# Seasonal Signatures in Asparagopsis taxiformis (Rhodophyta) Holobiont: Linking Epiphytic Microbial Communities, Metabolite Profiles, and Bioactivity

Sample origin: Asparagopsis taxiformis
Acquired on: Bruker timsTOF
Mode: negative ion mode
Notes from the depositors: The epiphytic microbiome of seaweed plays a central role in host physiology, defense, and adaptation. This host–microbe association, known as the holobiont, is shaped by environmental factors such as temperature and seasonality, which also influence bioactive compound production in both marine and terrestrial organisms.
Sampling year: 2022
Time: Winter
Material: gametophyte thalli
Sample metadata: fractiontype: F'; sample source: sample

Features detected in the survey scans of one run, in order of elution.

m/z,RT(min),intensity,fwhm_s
204.9706,0.19,1.5e3,10
116.9503,0.21,1.3e3,6
143.9156,0.26,2.0e3,17
140.9783,0.28,1.4e3,15
244.9098,0.44,4.3e3,10
118.9987,0.47,5.3e3,7
131.0715,0.47,4.3e3,11
240.9011,0.50,5.4e3,13
136.9245,0.50,5.0e3,9
142.9989,0.50,5.0e3,11
138.9225,0.50,4.5e3,11
103.0039,0.50,4.1e3,9
120.9109,0.50,3.5e3,13
440.6298,0.53,5.3e3,7
397.7887,0.53,5.3e3,7
398.7727,0.53,5.2e3,7
424.7196,0.53,4.6e3,7
384.7752,0.53,4.0e3,9
124.9883,0.53,3.4e3,15
376.8211,0.56,5.3e3,7
288.7382,0.56,4.1e3,26
269.8186,0.56,4.0e3,16
464.7027,0.56,3.9e3,19
382.7777,0.56,3.6e3,15
292.6917,0.59,3.4e3,8
359.0156,0.59,3.0e3,8
312.8226,0.59,2.3e3,21
490.9715,0.62,5.0e3,9
316.9508,0.62,4.8e3,8
284.7421,0.62,4.6e3,22
160.9771,0.62,4.3e3,10
318.9667,0.62,4.1e3,8
474.9406,0.62,3.8e3,7
131.0030,0.62,3.6e3,7
462.7051,0.62,3.2e3,14
200.8382,0.62,3.0e3,18
188.9031,0.62,2.4e3,21
234.9762,0.62,1.9e3,16
186.9038,0.62,1.8e3,9
274.9408,0.66,3.3e3,7
